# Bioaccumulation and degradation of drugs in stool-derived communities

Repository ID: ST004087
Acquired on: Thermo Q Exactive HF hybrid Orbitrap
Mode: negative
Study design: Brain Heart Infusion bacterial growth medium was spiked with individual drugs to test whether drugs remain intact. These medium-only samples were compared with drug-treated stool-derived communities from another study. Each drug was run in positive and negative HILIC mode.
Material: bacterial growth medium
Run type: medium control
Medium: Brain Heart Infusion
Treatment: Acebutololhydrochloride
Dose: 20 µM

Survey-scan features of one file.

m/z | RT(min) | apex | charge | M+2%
60.280 | 1.64 | 6.8e5 | - | -
60.279 | 1.64 | 6.4e5 | - | -
242.117 | 1.64 | 5.7e5 | - | -
505.229 | 1.64 | 3.7e5 | 1 | -
197.042 | 1.64 | 3.6e5 | - | -
358.162 | 1.64 | 2.5e5 | - | -
577.325 | 1.64 | 2.4e5 | - | -
107.035 | 1.64 | 2.3e5 | - | -
120.811 | 1.64 | 1.7e5 | - | -
527.182 | 1.64 | 1.6e5 | - | -
457.231 | 1.64 | 1.6e5 | - | -
120.814 | 1.64 | 1.5e5 | - | -
403.172 | 1.64 | 1.4e5 | - | -
466.133 | 1.64 | 1.3e5 | - | -
134.484 | 1.64 | 1.3e5 | - | -
387.050 | 1.64 | 4.3e5 | - | -
313.131 | 1.64 | 2.8e5 | - | -
127.000 | 1.64 | 2.8e5 | - | -
224.005 | 1.64 | 1.7e5 | - | -
374.172 | 1.65 | 3.3e5 | - | -
616.299 | 1.65 | 1.7e5 | - | -
359.136 | 1.65 | 1.3e5 | - | -
94.994 | 1.66 | 6.0e5 | - | -
208.061 | 1.66 | 5.5e5 | - | -
167.056 | 1.66 | 4.8e5 | - | -
140.035 | 1.66 | 4.1e5 | - | -
309.107 | 1.66 | 3.5e5 | - | -
170.023 | 1.66 | 3.4e5 | - | -
112.963 | 1.66 | 3.4e5 | - | -
291.008 | 1.66 | 1.9e5 | - | -
395.077 | 1.66 | 1.9e5 | - | -
236.999 | 1.66 | 1.5e5 | - | -
111.019 | 1.67 | 1.5e6 | - | -
61.987 | 1.67 | 7.8e5 | - | -
220.098 | 1.67 | 4.7e5 | - | -
471.173 | 1.67 | 3.1e5 | - | -
389.062 | 1.67 | 3.1e5 | - | -
118.040 | 1.67 | 2.8e5 | - | -
237.007 | 1.67 | 2.7e5 | - | -
102.948 | 1.67 | 2.4e5 | - | -
288.109 | 1.67 | 2.3e5 | - | -
468.075 | 1.67 | 2.3e5 | - | -
121.297 | 1.67 | 2.1e5 | - | -
373.089 | 1.67 | 2.0e5 | - | -
485.392 | 1.67 | 1.8e5 | - | -
299.016 | 1.67 | 1.7e5 | - | -
281.026 | 1.67 | 1.7e5 | - | -
121.299 | 1.67 | 1.6e5 | - | -
267.010 | 1.67 | 1.5e5 | - | -
301.012 | 1.67 | 1.4e5 | - | -
339.096 | 1.67 | 1.3e5 | - | -
495.118 | 1.67 | 9.5e5 | 1 | -
404.131 | 1.67 | 3.6e5 | - | -
570.242 | 1.67 | 3.5e5 | - | -
273.109 | 1.67 | 3.4e5 | - | -
299.034 | 1.67 | 3.2e5 | - | -
381.061 | 1.67 | 3.0e5 | - | -
282.040 | 1.67 | 2.5e5 | - | -
416.131 | 1.67 | 2.3e5 | - | -
529.125 | 1.67 | 1.9e5 | - | -
517.216 | 1.67 | 1.7e5 | - | -
432.126 | 1.67 | 1.5e5 | - | -
333.018 | 1.67 | 1.4e5 | - | -
327.024 | 1.68 | 1.4e6 | 1 | 31
200.056 | 1.68 | 6.6e5 | - | -
60.765 | 1.68 | 6.2e5 | - | -
72.266 | 1.68 | 4.6e5 | - | -
135.011 | 1.68 | 4.4e5 | - | -
379.082 | 1.68 | 4.4e5 | - | -
405.115 | 1.68 | 4.0e5 | - | -
494.122 | 1.68 | 3.1e5 | - | -
361.089 | 1.68 | 2.7e5 | - | -
141.019 | 1.68 | 2.7e5 | - | -
421.093 | 1.68 | 2.6e5 | - | -
534.294 | 1.68 | 2.4e5 | - | -
244.130 | 1.68 | 2.2e5 | - | -
542.226 | 1.68 | 1.9e5 | - | -
317.007 | 1.68 | 1.6e5 | - | -
184.958 | 1.68 | 1.6e5 | - | -
244.059 | 1.69 | 4.7e5 | - | -
518.226 | 1.69 | 4.3e5 | - | -
133.079 | 1.69 | 2.5e5 | - | -
371.071 | 1.69 | 2.4e5 | - | -
487.132 | 1.69 | 1.8e5 | - | -
455.252 | 1.69 | 1.6e5 | - | -
472.104 | 1.69 | 1.6e5 | - | -
496.158 | 1.69 | 1.5e5 | - | -
342.987 | 1.69 | 1.1e6 | 1 | -
60.766 | 1.69 | 7.7e5 | - | -
452.131 | 1.69 | 4.5e5 | - | -
311.050 | 1.69 | 3.6e5 | - | -
152.035 | 1.69 | 3.1e5 | - | -
341.039 | 1.69 | 3.1e5 | - | -
459.174 | 1.69 | 2.9e5 | - | -
413.184 | 1.69 | 2.1e5 | - | -
173.926 | 1.69 | 1.7e5 | - | -
383.991 | 1.69 | 1.6e5 | - | -
205.091 | 1.69 | 1.6e5 | - | -
347.073 | 1.70 | 1.2e6 | 1 | -
448.158 | 1.70 | 7.8e5 | 1 | -
